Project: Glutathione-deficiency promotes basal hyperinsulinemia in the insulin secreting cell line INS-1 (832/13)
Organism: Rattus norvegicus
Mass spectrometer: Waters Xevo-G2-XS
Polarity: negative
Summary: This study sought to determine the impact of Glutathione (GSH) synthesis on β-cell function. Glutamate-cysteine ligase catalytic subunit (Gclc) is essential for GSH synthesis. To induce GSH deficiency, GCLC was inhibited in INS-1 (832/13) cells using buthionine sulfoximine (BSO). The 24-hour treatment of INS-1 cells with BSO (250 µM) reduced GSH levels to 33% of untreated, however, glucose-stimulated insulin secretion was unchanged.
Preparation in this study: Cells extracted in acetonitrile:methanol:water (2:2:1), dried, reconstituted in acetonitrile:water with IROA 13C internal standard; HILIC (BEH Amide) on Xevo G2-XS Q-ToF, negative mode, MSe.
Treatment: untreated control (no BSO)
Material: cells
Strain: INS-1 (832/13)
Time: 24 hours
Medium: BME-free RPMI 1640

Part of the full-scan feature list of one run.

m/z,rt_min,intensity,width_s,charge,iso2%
677.030,4.27,2.2e4,3,1,34
762.120,4.27,2.0e4,3,1,40
594.068,4.27,1.4e4,3,-,-
846.081,4.27,9.1e3,3,-,-
860.097,4.27,9.1e3,3,1,49
663.013,4.27,8.0e3,3,-,-
777.008,4.27,6.8e3,3,-,-
1010.900,4.27,6.6e3,3,1,70
760.991,4.27,6.3e3,3,-,-
691.046,4.28,2.4e4,3,1,35
312.025,4.28,2.1e4,5,1,16
395.986,4.28,2.0e4,4,-,-
493.962,4.28,1.8e4,4,1,31
228.339,4.28,1.7e4,3,-,-
775.007,4.28,1.4e4,3,-,-
789.023,4.28,1.3e4,3,1,45
237.056,4.28,8.5e3,5,-,-
507.979,4.29,7.0e4,4,1,26
326.041,4.29,6.0e4,4,1,-
591.940,4.29,9.6e3,4,-,-
743.867,4.29,6.8e3,4,-,-
925.810,4.29,6.4e3,4,-,-
605.955,4.29,2.8e4,4,1,35
703.933,4.29,2.2e4,5,-,-
689.916,4.29,1.0e4,4,-,-
237.052,4.29,8.9e3,3,-,-
757.885,4.29,8.0e3,5,-,-
841.848,4.29,7.2e3,4,-,-
939.822,4.30,1.1e4,4,-,-
387.152,4.30,1.0e4,3,1,-
855.863,4.30,7.3e3,4,1,62
328.038,4.30,7.7e3,5,-,-
1037.805,4.30,7.0e3,4,-,-
953.840,4.31,1.0e4,4,1,64
705.932,4.31,1.0e4,5,-,-
1051.814,4.31,5.8e3,4,1,82
619.971,4.32,4.6e4,5,1,33
1051.822,4.32,5.8e3,3,1,82
717.949,4.32,3.5e4,5,1,42
815.927,4.32,1.2e4,6,-,-
801.910,4.32,8.9e3,5,-,-
817.924,4.32,6.7e3,7,1,24
840.720,4.33,7.9e3,9,-,-
574.818,4.33,7.0e3,8,-,-
854.735,4.33,2.3e4,7,1,66
758.754,4.33,7.0e3,8,-,-
302.064,4.33,6.5e3,4,-,-
858.728,4.33,5.9e3,8,-,-
868.751,4.34,6.1e4,7,-,-
770.773,4.34,3.2e4,7,-,-
316.079,4.34,3.0e4,5,-,-
672.794,4.34,2.6e4,8,1,54
952.713,4.34,1.4e4,7,1,87
128.958,4.34,1.3e4,8,-,-
756.756,4.34,1.2e4,8,-,-
658.779,4.34,9.3e3,9,-,-
512.032,4.34,6.6e3,5,-,-
772.770,4.34,1.9e4,7,-,-
414.055,4.34,6.3e3,5,-,-
143.976,4.35,6.8e3,7,-,-
422.889,4.35,6.3e4,6,-,-
520.866,4.35,4.1e4,5,-,-
1066.704,4.35,2.2e4,5,-,-
144.972,4.35,1.6e4,6,-,-
437.119,4.35,1.4e4,4,-,-
522.864,4.35,1.4e4,5,-,-
1050.692,4.35,1.0e4,7,1,79
1148.673,4.35,7.7e3,6,1,87
624.831,4.35,5.7e3,4,-,-
339.264,4.35,5.6e3,3,-,-
870.749,4.36,4.1e4,6,1,27
355.945,4.36,3.2e4,4,-,-
59.014,4.36,2.7e4,5,-,-
1064.708,4.36,2.6e4,5,-,-
818.787,4.36,1.1e4,5,-,-
869.753,4.36,8.9e3,7,-,-
1068.709,4.36,8.0e3,6,-,-
1166.676,4.36,6.4e3,3,-,-
330.898,4.36,5.8e3,8,-,-
980.745,4.36,7.5e4,4,1,75
784.788,4.36,6.0e4,6,1,57
686.811,4.36,5.1e4,7,1,55
1078.724,4.36,4.0e4,4,1,84
886.763,4.36,2.1e4,5,1,21
984.742,4.36,1.8e4,4,1,26
588.833,4.36,1.6e4,7,1,64
944.806,4.36,1.3e4,3,1,20
622.834,4.36,1.2e4,5,-,-
335.928,4.36,1.1e4,4,-,-
1074.752,4.36,9.4e3,4,1,92
139.974,4.36,7.5e3,5,-,-
1016.733,4.36,7.3e3,4,-,-
1060.734,4.36,6.9e3,5,1,81
690.807,4.36,6.6e3,6,-,-
606.856,4.36,6.2e3,7,-,-
324.913,4.37,8.4e4,6,1,19
353.288,4.37,8.2e4,4,1,7
940.808,4.37,7.0e4,3,1,69
618.844,4.37,7.0e4,5,1,42
926.795,4.37,5.4e4,3,1,65
